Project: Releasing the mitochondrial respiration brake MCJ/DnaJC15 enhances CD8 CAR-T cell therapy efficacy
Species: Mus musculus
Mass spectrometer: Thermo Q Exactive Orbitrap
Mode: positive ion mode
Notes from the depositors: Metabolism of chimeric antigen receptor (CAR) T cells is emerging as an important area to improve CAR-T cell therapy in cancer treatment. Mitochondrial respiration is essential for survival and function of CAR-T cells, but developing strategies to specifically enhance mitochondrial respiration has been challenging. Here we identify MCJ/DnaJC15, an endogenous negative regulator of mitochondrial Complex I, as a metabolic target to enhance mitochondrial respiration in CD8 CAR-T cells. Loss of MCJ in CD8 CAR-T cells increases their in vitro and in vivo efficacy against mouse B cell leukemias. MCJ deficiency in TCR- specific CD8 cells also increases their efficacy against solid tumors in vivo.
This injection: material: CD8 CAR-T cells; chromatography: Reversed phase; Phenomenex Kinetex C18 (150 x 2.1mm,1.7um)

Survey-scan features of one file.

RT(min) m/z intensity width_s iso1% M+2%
0.70 301.976 5.7e4 3 - -
0.70 364.461 5.3e4 2 - -
0.70 554.940 5.0e4 5 - -
0.70 281.248 4.7e4 20 - -
0.70 347.013 4.0e4 5 - -
0.70 74.060 3.8e4 3 - -
0.71 264.057 2.0e5 2 - -
0.71 283.263 1.2e5 65 - -
0.71 312.508 8.1e4 2 - -
0.71 140.011 7.2e4 4 - -
0.71 280.961 6.8e4 14 - -
0.71 266.054 6.6e4 2 - -
0.71 381.986 5.9e4 4 - -
0.71 113.060 5.1e4 63 - -
0.71 127.076 4.7e4 24 - -
0.71 100.989 4.6e4 4 - -
0.71 87.081 1.8e5 24 - -
0.71 256.263 1.1e5 64 - -
0.71 508.934 6.8e4 5 - -
0.71 153.091 3.7e4 26 - -
0.71 317.056 2.0e5 4 - -
0.71 229.118 1.2e5 3 - -
0.71 269.211 8.7e4 64 - -
0.71 144.102 6.3e4 4 - -
0.71 277.176 6.2e4 2 - -
0.71 187.126 5.2e4 64 - -
0.71 214.953 5.0e4 5 - -
0.71 274.932 3.7e4 7 - -
0.72 246.091 5.2e5 3 9 5
0.72 346.009 3.2e5 5 - -
0.72 181.979 1.6e5 9 - -
0.72 230.096 1.3e5 2 - -
0.72 261.996 8.8e4 2 - -
0.72 204.969 8.5e4 6 - -
0.72 280.007 7.5e4 2 - -
0.72 198.089 6.4e4 2 - -
0.72 161.006 2.4e5 6 - -
0.72 201.986 1.3e5 9 - -
0.72 245.083 6.0e4 2 - -
0.72 252.012 4.9e4 2 - -
0.73 118.123 2.0e5 2 - -
0.73 227.985 1.7e5 6 - -
0.73 101.096 1.1e5 56 - -
0.73 268.086 9.9e4 2 - -
0.73 229.907 7.3e4 8 - -
0.73 147.974 6.9e4 6 - -
0.73 165.985 6.4e4 6 - -
0.73 302.927 3.7e4 5 - -
0.73 163.003 7.2e4 7 - -
0.73 256.940 4.6e4 5 - -
0.74 244.093 3.6e4 2 - -
0.74 565.967 1.1e5 7 - -
0.74 218.984 5.3e4 12 - -
0.75 202.078 8.2e5 2 - -
0.75 174.957 1.1e5 8 - -
0.75 159.113 5.8e4 8 - -
0.75 300.084 7.1e4 4 - -
0.75 173.960 3.7e4 8 - -
0.75 178.144 8.8e4 2 - -
0.75 176.927 5.2e4 7 - -
0.75 250.956 4.1e4 12 - -
0.76 212.932 4.0e4 6 - -
0.76 157.998 3.7e4 4 - -
0.76 149.940 1.0e5 9 - -
0.76 240.927 5.5e4 7 - -
0.76 90.008 4.0e4 2 - -
0.77 174.953 2.8e5 9 - -
0.77 160.133 2.7e5 2 - -
0.77 189.073 9.5e4 4 - -
0.77 265.909 7.1e4 6 - -
0.77 170.961 5.1e4 9 - -
0.77 172.956 8.4e5 9 - -
0.77 348.070 5.5e5 2 10 -
0.77 131.930 2.1e5 9 - -
0.77 448.291 1.7e5 8 30 -
0.77 224.957 5.4e4 8 - -
0.77 194.966 4.9e4 12 - -
0.77 307.083 4.2e4 2 - -
0.78 146.118 3.9e5 3 8 -
0.78 73.028 9.5e4 6 - -
0.78 189.959 9.1e4 6 - -
0.78 222.961 8.5e4 12 - -
0.78 99.014 6.7e4 2 - -
0.78 172.133 5.8e4 29 - -
0.78 110.522 4.7e4 2 - -
0.78 370.052 3.8e4 2 - -
0.78 133.927 5.8e4 9 - -
0.79 332.562 8.7e5 4 22 -
0.79 664.117 1.2e5 4 21 -
0.79 176.952 4.4e4 9 - -
0.79 231.971 4.2e4 6 - -
0.79 308.091 6.6e5 2 10 5
0.79 199.990 1.7e5 3 - -
0.80 99.512 5.0e5 2 - -
0.80 72.081 1.2e5 4 - -
0.80 372.545 8.9e4 5 - -
0.80 330.073 3.8e4 2 - -
0.81 193.930 9.9e4 13 - -
0.81 130.086 8.8e4 4 - -
0.81 345.461 8.6e4 8 - -
0.81 110.522 7.3e4 2 - -
0.81 195.968 5.2e4 12 - -
0.81 316.987 5.1e4 6 - -
0.81 200.013 1.7e5 5 - -
0.81 177.958 6.7e4 13 - -
0.81 131.011 6.1e4 12 - -
0.81 608.089 4.3e4 8 - -
0.81 160.055 3.6e4 8 - -
0.82 126.055 5.5e4 24 - -
0.82 177.017 5.1e4 18 - -
0.82 123.055 3.7e5 14 - -
0.82 224.128 5.1e4 4 - -
0.82 344.541 4.2e4 4 - -
0.83 145.035 9.7e5 16 5 -
0.83 148.019 7.2e5 17 - -
0.83 102.013 2.6e5 9 - -
0.83 110.522 8.1e4 1 - -
0.83 144.043 7.0e4 8 - -
0.83 234.957 6.0e4 9 - -
0.83 542.069 5.0e4 4 - -
0.83 187.096 3.6e4 42 - -
0.83 198.025 3.5e5 2 - -
0.83 175.018 1.2e5 18 - -
0.83 238.928 6.5e4 11 - -
0.83 104.542 3.6e4 6 - -
0.84 336.960 4.6e4 8 - -
0.84 173.030 5.2e5 9 - -
0.84 90.009 1.7e5 8 - -
0.84 343.476 6.6e4 7 - -
0.84 336.456 6.5e4 7 - -
0.84 349.609 5.5e4 4 - -
0.84 83.517 3.9e4 6 - -
0.84 150.014 7.3e5 28 - -
0.84 357.473 5.4e4 7 - -
0.85 338.102 2.9e5 2 10 -
0.85 122.019 2.4e5 48 - -
0.85 91.028 1.9e5 3 - -
0.85 328.974 1.0e5 15 23 -
0.85 110.522 7.9e4 1 - -
0.85 212.043 6.4e4 63 - -
0.85 113.017 4.1e4 6 - -
0.85 94.546 3.8e4 6 - -
0.85 117.960 3.7e4 6 - -
0.85 364.065 9.6e4 3 - -
0.85 134.987 4.4e4 14 - -
0.86 186.956 7.7e5 5 - -
0.86 132.004 6.5e5 50 - -
0.86 175.090 5.6e4 64 - -
0.86 184.969 4.9e4 13 - -
0.86 168.066 4.7e4 4 - -
0.86 181.986 4.1e4 6 - -
0.86 139.050 3.3e5 3 - -
0.86 125.003 1.2e5 10 - -
0.86 157.999 6.8e4 7 - -
0.86 90.007 6.3e4 8 - -
0.86 99.034 3.6e4 7 - -
0.87 110.522 1.0e5 3 - -
0.87 112.528 4.0e4 6 - -
0.87 109.522 3.7e4 6 - -
0.87 120.089 3.5e4 24 - -
0.88 114.972 1.5e5 56 - -
0.88 349.054 6.0e4 3 - -
0.88 161.050 5.8e4 7 - -
0.88 210.933 4.8e4 13 - -
0.88 95.044 3.8e4 6 - -
0.88 202.078 9.0e5 13 - -
0.88 158.118 2.2e5 2 - -
0.88 134.118 9.2e4 2 - -
0.88 157.999 6.9e4 5 - -
0.88 247.943 5.8e4 9 - -
0.88 254.750 4.2e4 1 - -
0.88 230.037 4.0e4 2 - -
0.88 193.989 3.7e4 7 - -
0.89 102.128 9.5e5 1 - -
0.89 99.512 9.0e5 6 - -
0.89 111.020 7.3e5 8 - -
0.89 102.553 4.5e4 6 - -
0.89 167.999 3.9e4 6 - -
0.89 343.450 3.7e4 6 - -
0.89 257.968 6.3e4 5 - -
0.89 70.013 9.1e5 25 - -
0.89 87.004 1.7e5 42 - -
0.89 231.098 9.8e4 1 - -
0.89 227.201 3.9e4 25 - -
0.90 169.036 8.9e5 1 4 -
0.90 103.131 4.8e5 1 - -
0.90 330.073 3.0e5 1 - -
0.90 309.089 2.9e5 1 - -
0.90 193.029 2.5e5 1 - -
0.90 179.048 2.1e5 1 - -
0.90 211.108 9.6e4 1 - -
0.90 241.216 4.2e4 63 - -
0.90 133.032 1.1e6 1 - -
0.90 613.160 7.8e5 1 - -
0.90 151.062 5.6e5 1 - -
0.90 319.062 4.7e5 1 - -
0.90 152.054 4.5e5 1 - -
0.90 104.053 4.4e5 1 - -
0.90 251.070 2.4e5 1 - -
0.90 152.071 2.3e5 1 - -
